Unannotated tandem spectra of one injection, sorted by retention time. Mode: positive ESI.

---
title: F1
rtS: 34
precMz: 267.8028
mzs: [70.0661,84.0820,95.0598,110.0712,127.0865,129.1018,138.0653,143.0850,156.0773,166.0616,178.1341,234.1212,251.1496,253.0952]
intensities: [93,159,43,999,57,105,45,41,283,70,37,42,56,47]

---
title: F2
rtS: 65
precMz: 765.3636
mzs: [203.1035,216.0975,231.0968,285.1187,303.1305,318.1293,398.2046,428.1789,446.1863,515.2098,533.2203,628.2939,646.3030,765.3614]
intensities: [369,416,672,405,370,238,278,277,336,395,485,538,425,999]

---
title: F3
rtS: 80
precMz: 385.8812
mzs: [70.0655,110.0718,129.1015,155.0903,176.1193,183.1496,231.1246,235.1168,238.1672,266.1263,305.1392,330.1919,365.2350,373.7375]
intensities: [113,999,101,96,49,63,419,171,72,71,57,118,50,49]

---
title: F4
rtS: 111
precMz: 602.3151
mzs: [86.0975,133.0596,183.1144,200.1389,211.1078,215.1398,228.1346,229.1349,244.0930,246.1436,340.1513,357.1756,358.1805,470.2589]
intensities: [172,194,167,140,130,151,978,106,248,125,218,999,231,188]

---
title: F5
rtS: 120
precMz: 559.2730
mzs: [70.0667,86.0972,174.0870,184.0702,202.0822,238.1205,245.1133,246.1172,279.1463,280.1299,297.1568,298.1463,315.1669,358.1989]
intensities: [40,32,141,78,219,46,999,131,41,39,122,35,155,35]

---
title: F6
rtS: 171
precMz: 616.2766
mzs: [70.0657,110.0715,156.0766,212.1028,517.7533,518.2536,540.0087,554.3016,566.7396,567.2454,567.2869,567.7486,567.7918,616.2765]
intensities: [260,212,460,328,704,538,289,228,825,413,481,224,300,999]

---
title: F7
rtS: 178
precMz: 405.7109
mzs: [119.0490,120.0808,129.1017,130.0517,136.0755,137.0791,147.0437,147.0767,230.1379,239.1495,240.1372,244.1313,245.1279,323.1939]
intensities: [113,101,171,85,999,74,116,195,75,72,80,372,71,80]

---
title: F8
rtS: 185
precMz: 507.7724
mzs: [70.0658,110.0718,155.0941,217.1183,266.1253,314.1709,315.1758,345.1666,346.1500,363.1790,473.2260,474.2110,476.2590,491.2368]
intensities: [181,192,215,975,399,999,151,345,298,442,216,451,156,210]

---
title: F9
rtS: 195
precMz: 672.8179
mzs: [156.0773,185.1652,212.1026,213.1595,469.2263,509.2411,517.7522,518.2520,518.7567,554.3004,566.7409,567.2440,567.7471,672.8180]
intensities: [242,322,161,96,148,103,650,400,175,104,999,593,234,199]

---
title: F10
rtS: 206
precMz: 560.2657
mzs: [70.0647,120.0793,141.1005,169.0954,170.0987,217.1314,245.1108,246.1142,298.1516,316.1621,392.1776,393.1805,489.2307,560.2656]
intensities: [37,110,238,353,29,61,999,121,33,95,100,28,31,136]

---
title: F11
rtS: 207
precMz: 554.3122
mzs: [70.0650,169.1317,183.1471,184.1500,197.1262,211.1416,212.1448,245.1102,246.1132,310.2088,311.2118,344.1776,441.2292,554.3115]
intensities: [46,55,219,27,41,441,55,999,125,105,21,39,33,169]

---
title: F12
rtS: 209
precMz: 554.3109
mzs: [70.0649,169.1312,183.1468,184.1497,197.1259,211.1412,212.1448,245.1098,246.1129,292.1983,310.2085,344.1763,441.2282,554.3102]
intensities: [56,64,242,29,49,454,62,999,117,21,90,36,24,121]

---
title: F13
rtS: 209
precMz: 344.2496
mzs: [69.0703,70.0652,86.0952,87.0981,110.0706,118.0826,120.0800,132.0998,183.1465,187.1425,199.1789,229.1515,230.1538,231.1637]
intensities: [27,143,553,23,32,21,29,33,118,75,155,999,104,37]

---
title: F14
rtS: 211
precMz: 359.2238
mzs: [86.0953,110.0218,113.1055,120.0782,132.0998,138.0892,141.0996,155.1154,166.0834,183.1099,200.1361,201.1383,213.1197,325.1703]
intensities: [472,68,88,98,205,175,474,743,149,448,999,81,131,85]

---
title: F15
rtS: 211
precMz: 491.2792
mzs: [70.0648,86.0952,120.0639,182.0780,185.1620,187.1417,203.0994,213.1211,216.0942,231.0936,233.1266,279.1297,280.1328,285.1145]
intensities: [98,93,30,36,133,31,69,24,50,55,25,999,178,30]

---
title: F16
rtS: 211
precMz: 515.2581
mzs: [86.0954,110.0698,129.1003,130.0468,136.0734,148.0583,182.0792,183.1451,217.1156,239.0967,246.1194,249.1551,299.2038,513.2594]
intensities: [133,94,155,92,999,134,145,109,143,102,171,320,116,175]

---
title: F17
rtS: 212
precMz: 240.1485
mzs: [70.0644,86.0953,93.0432,95.0590,110.0694,111.0715,116.0682,138.0635,166.0578,178.1312,179.1339,190.1305,223.1513,234.1192]
intensities: [55,90,46,85,999,53,90,39,98,410,38,63,174,113]

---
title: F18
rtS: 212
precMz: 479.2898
mzs: [110.0694,155.0801,166.0585,178.1305,215.1348,223.1516,224.1543,229.1514,234.1195,251.1458,252.1492,272.1554,364.2287,365.2316]
intensities: [206,64,337,128,86,442,62,53,289,999,151,47,309,73]

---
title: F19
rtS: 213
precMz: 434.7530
mzs: [70.0645,129.0998,169.1309,216.1308,245.1089,246.1118,254.1454,256.1611,263.1344,297.1867,315.1975,353.2129,369.2444,428.2794]
intensities: [167,347,114,256,999,130,95,107,158,157,200,130,144,157]

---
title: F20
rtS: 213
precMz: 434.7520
mzs: [70.0646,84.0792,110.0691,129.0998,169.1310,216.1301,245.1082,256.1613,263.1342,297.1864,315.1962,353.2112,369.2434,428.2796]
intensities: [340,176,385,852,168,308,999,132,409,169,232,139,142,152]

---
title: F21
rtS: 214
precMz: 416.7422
mzs: [70.0645,86.0949,115.0844,120.0777,127.0844,136.0725,147.1100,155.0787,157.1307,198.1198,226.1145,260.1910,264.1300,389.1759]
intensities: [191,476,235,191,880,312,284,926,574,366,999,194,269,339]

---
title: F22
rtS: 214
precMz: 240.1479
mzs: [70.0643,83.0593,86.0946,93.0425,95.0586,110.0692,111.0718,116.0678,166.0576,178.1301,179.1328,190.1296,223.1507,234.1199]
intensities: [68,44,96,45,90,999,42,99,139,439,40,65,167,123]

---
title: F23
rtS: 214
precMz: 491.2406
mzs: [70.0643,127.0833,136.0734,142.0833,166.0831,187.1046,199.1039,201.1199,213.1197,227.0986,263.1333,326.1610,382.6937,383.1933]
intensities: [220,112,108,227,118,999,588,213,135,625,316,115,377,128]

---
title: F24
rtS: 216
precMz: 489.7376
mzs: [86.0948,102.0524,157.0576,181.0568,183.1087,199.0672,200.1352,209.0513,216.0935,226.0772,227.0624,244.0874,245.1811,294.1391]
intensities: [245,199,167,249,157,422,247,187,340,739,148,999,219,562]

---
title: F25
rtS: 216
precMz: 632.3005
mzs: [102.0531,132.0989,197.1243,215.1347,216.1381,225.1191,231.0929,241.0767,243.1287,244.1316,259.0871,354.1587,372.1684,501.2108]
intensities: [267,262,415,999,108,298,178,266,904,145,356,306,408,125]

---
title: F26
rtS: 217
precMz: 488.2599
mzs: [86.0946,102.0524,116.0675,136.0722,181.0562,185.1603,199.0665,200.1340,213.1546,216.0927,226.0768,244.0870,279.1269,294.1375]
intensities: [223,74,400,999,90,591,152,74,321,111,239,285,402,157]

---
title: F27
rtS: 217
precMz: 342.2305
mzs: [70.0640,86.0947,183.1448,211.1387,229.1489,230.1519]
intensities: [124,62,86,31,999,107]

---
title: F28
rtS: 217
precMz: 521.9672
mzs: [70.0642,84.0789,129.0992,130.0458,147.0726,169.1294,183.1447,197.1609,211.1384,226.1136,227.0981,233.1223,244.1232,341.2473]
intensities: [181,190,412,197,488,149,224,148,175,209,150,140,999,225]

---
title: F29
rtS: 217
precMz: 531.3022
mzs: [86.0945,115.0836,129.0990,169.1298,175.1146,185.1603,197.1239,198.1191,213.1540,226.1132,354.2041,383.1942,400.2208,425.2403]
intensities: [265,262,381,999,295,776,303,350,245,810,265,604,641,393]

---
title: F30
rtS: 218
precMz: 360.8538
mzs: [70.0635,84.0786,103.0520,120.0779,121.0799,129.0998,155.1130,183.1079,186.1199,199.1007,201.1183,203.1176,227.0986,251.1312]
intensities: [185,121,158,999,125,401,140,129,138,108,224,138,185,141]

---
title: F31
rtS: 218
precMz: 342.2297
mzs: [70.0639,86.0944,183.1441,211.1388,229.1486,230.1514]
intensities: [190,97,82,36,999,102]

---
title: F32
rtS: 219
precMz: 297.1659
mzs: [70.0641,86.0941,110.0682,116.0674,141.0982,166.0571,166.0811,178.1290,206.1234,223.1494,233.1331,234.1173,251.1433,261.1274]
intensities: [88,98,999,254,144,91,113,216,127,311,249,176,217,106]

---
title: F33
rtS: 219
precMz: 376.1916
mzs: [70.0641,84.0423,84.0781,86.0941,110.0683,120.0774,129.0989,166.0570,176.1132,197.1241,226.1115,231.1182,251.1449,263.1312]
intensities: [213,414,161,453,999,344,759,127,306,382,238,204,130,529]

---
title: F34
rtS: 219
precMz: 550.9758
mzs: [70.0640,129.0986,147.0722,157.1288,216.1290,226.1124,227.0962,244.1224,245.1255,297.1841,315.1946,354.2039,369.2402,428.2751]
intensities: [130,500,384,188,348,204,143,999,133,166,243,135,117,205]

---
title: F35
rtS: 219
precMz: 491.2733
mzs: [70.0635,86.0938,116.0671,120.0771,129.0997,136.0723,185.1596,213.1181,213.1554,214.1213,229.1484,233.1296,251.1155,279.1269]
intensities: [169,139,558,84,119,999,408,595,240,93,79,98,115,323]

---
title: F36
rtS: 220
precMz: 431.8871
mzs: [70.0637,84.0783,103.0513,120.0770,121.0806,129.0981,133.0572,183.1075,186.1182,199.1021,201.1173,227.0962,240.1270,326.1616]
intensities: [84,82,82,999,98,463,77,48,162,281,146,292,143,59]

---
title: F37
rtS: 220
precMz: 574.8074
mzs: [136.0716,167.0768,169.1283,181.0919,195.0703,197.1221,212.0965,213.0816,230.1064,240.0900,258.1005,446.2598,525.2972,565.8026]
intensities: [466,233,999,220,267,539,470,221,627,268,331,376,266,252]

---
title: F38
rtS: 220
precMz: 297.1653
mzs: [86.0946,110.0204,110.0679,116.0673,141.0978,166.0571,166.0810,178.1285,206.1215,223.1487,233.1320,234.1180,251.1430,261.1282]
intensities: [104,84,999,264,109,117,132,152,87,234,251,171,251,106]

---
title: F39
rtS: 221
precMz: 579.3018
mzs: [136.0711,169.1282,181.0916,183.1441,197.1224,211.1385,223.1490,251.1431,275.0944,292.1201,326.1978,411.2242,428.2484,541.3297]
intensities: [999,218,498,220,157,284,330,249,131,379,115,119,236,170]

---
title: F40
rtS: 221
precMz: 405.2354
mzs: [70.0635,84.0419,86.0944,129.0979,170.0546,181.0548,197.0970,198.0828,225.0920,226.1485,227.1511,229.1479,306.1369,339.2290]
intensities: [292,132,219,734,170,539,250,241,228,999,158,896,251,319]

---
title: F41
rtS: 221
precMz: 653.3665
mzs: [70.0634,169.1283,185.1591,197.1225,213.1531,245.1056,246.1086,310.2029,311.2058,381.2744,409.2680,441.2208,442.2235,653.3663]
intensities: [36,216,89,155,170,999,123,227,44,41,90,160,41,25]

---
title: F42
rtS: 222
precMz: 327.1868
mzs: [70.0635,72.0789,86.0938,130.0458,148.0568,169.1285,183.1433,185.1591,197.1219,211.1377,213.1531,227.0949,245.1059,310.2028]
intensities: [607,242,337,111,130,931,172,771,149,162,479,150,999,133]

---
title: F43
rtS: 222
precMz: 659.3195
mzs: [70.0635,171.1073,217.1266,218.1300,245.1059,246.1091,268.1572,387.2267,392.1693,415.2216,489.2187,490.2218,560.2546,659.3177]
intensities: [35,37,201,28,999,135,100,37,65,39,184,52,30,35]

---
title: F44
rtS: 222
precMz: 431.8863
mzs: [86.0942,120.0763,129.0978,132.0974,136.0716,173.1232,174.1256,187.1390,199.1017,201.1169,215.1322,227.0955,233.1413,240.1268]
intensities: [185,361,231,123,62,999,94,122,122,281,109,97,284,67]

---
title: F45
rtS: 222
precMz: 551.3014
mzs: [70.0637,129.0984,169.1285,198.1185,213.1164,216.1270,226.1109,245.1052,246.1094,297.1826,315.1931,354.2024,369.2377,428.2732]
intensities: [135,433,129,125,169,317,195,999,118,127,184,124,136,173]

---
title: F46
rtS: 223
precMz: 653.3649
mzs: [70.0635,169.1279,185.1589,197.1221,211.1373,213.1524,245.1051,246.1076,310.2020,311.2049,409.2670,441.2189,442.2225,544.2622]
intensities: [43,204,95,140,42,175,999,114,206,37,69,118,29,73]

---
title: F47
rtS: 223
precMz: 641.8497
mzs: [70.0640,129.0978,130.0457,147.0711,173.1230,201.1162,216.0916,216.1267,227.0951,244.1208,245.1237,303.1193,398.1931,503.2278]
intensities: [28,37,36,220,146,75,50,35,63,999,137,25,23,31]

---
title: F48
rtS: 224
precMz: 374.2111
mzs: [70.0637,84.0785,86.0928,110.0678,115.0827,119.0455,129.0981,136.0710,226.1116,243.1277,254.1418,256.1573,292.1560,340.1763]
intensities: [138,185,148,118,132,157,999,929,112,121,146,182,208,216]

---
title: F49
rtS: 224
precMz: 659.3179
mzs: [183.1431,211.1369,217.1262,244.1214,245.1057,246.1084,268.1570,296.1502,447.2116,489.2178,508.2965,544.2612,545.2639,657.3411]
intensities: [225,264,207,96,999,127,102,74,161,190,97,628,168,305]

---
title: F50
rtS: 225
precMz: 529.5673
mzs: [70.0625,86.0928,102.0507,110.0664,156.0698,185.1571,197.1204,212.0927,215.1293,216.1321,243.1235,244.1248,517.7318,518.2303]
intensities: [113,443,134,187,420,137,99,165,999,115,732,101,376,235]

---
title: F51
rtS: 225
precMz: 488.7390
mzs: [70.0625,116.0654,120.0748,129.0963,147.0699,199.0983,213.1139,217.1232,226.1452,227.0934,229.1078,244.1190,245.1167,344.1674]
intensities: [299,801,882,443,265,301,400,293,472,999,320,388,265,578]

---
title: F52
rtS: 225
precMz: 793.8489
mzs: [129.0959,215.1286,216.1254,243.1230,244.1254,315.1890,356.2028,357.2047,517.7337,518.2315,566.7178,567.2206,616.2525,793.8452]
intensities: [208,259,155,999,169,123,532,145,262,126,483,203,130,638]

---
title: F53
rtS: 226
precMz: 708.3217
mzs: [143.1120,197.1205,213.1145,233.1188,296.1834,298.1629,369.2338,397.2277,398.2274,478.2792,496.2903,497.2934,623.2753,623.7751]
intensities: [174,200,785,348,140,619,143,835,212,168,999,267,219,153]

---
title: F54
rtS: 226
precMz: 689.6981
mzs: [129.0973,147.0704,173.1215,201.1150,226.1098,227.0933,244.1190,245.1221,354.1993,425.2328,470.7577,504.2240,514.2610,524.2973]
intensities: [74,223,249,114,116,74,999,138,120,96,55,82,75,125]

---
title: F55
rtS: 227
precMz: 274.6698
mzs: [70.0614,86.0935,110.0665,112.0809,115.0806,120.0758,156.1066,158.0863,175.1123,185.0977,194.1095,200.0981,253.1565,262.1460]
intensities: [153,746,137,232,180,368,186,247,999,164,141,139,465,131]

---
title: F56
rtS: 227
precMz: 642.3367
mzs: [70.0631,86.0930,129.0966,169.1259,173.1210,197.1206,201.1149,216.0896,216.1261,245.1032,246.1062,288.1418,503.2239,517.7349]
intensities: [38,29,102,32,154,25,81,43,37,999,137,26,29,26]

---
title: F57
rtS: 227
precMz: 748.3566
mzs: [136.0699,169.1266,181.0895,197.1206,231.1611,275.0929,292.1173,328.2094,329.2126,421.1544,422.1571,457.2467,617.2675,748.3565]
intensities: [311,283,188,409,194,88,503,999,185,356,85,240,99,256]

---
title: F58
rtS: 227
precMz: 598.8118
mzs: [129.0965,130.0446,148.0547,169.1269,183.1414,197.1206,216.1261,226.1100,263.1273,297.1798,315.1915,354.1991,428.2697,497.2232]
intensities: [999,302,434,237,216,243,555,363,244,234,404,235,306,232]

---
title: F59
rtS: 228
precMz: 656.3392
mzs: [136.0720,169.1293,181.0925,197.1230,258.1015,275.0954,292.1217,293.1250,421.1619,446.2627,525.3015,544.2662,582.3203,583.3239]
intensities: [999,234,595,167,114,172,724,126,310,159,161,128,598,184]

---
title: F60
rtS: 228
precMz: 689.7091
mzs: [70.0640,129.0987,147.0726,169.1294,173.1237,201.1182,226.1124,227.0974,244.1232,245.1146,354.2037,425.2407,504.2320,524.3058]
intensities: [79,123,200,77,304,119,142,78,999,150,135,92,75,144]

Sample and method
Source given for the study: food metagenome
MS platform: maXis
Preparation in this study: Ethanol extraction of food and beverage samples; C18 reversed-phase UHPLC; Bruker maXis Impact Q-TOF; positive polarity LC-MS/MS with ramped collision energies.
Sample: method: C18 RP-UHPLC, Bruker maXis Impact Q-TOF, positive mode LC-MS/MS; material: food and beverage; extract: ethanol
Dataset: Global Foodomics dataset 3500
Keywords: food
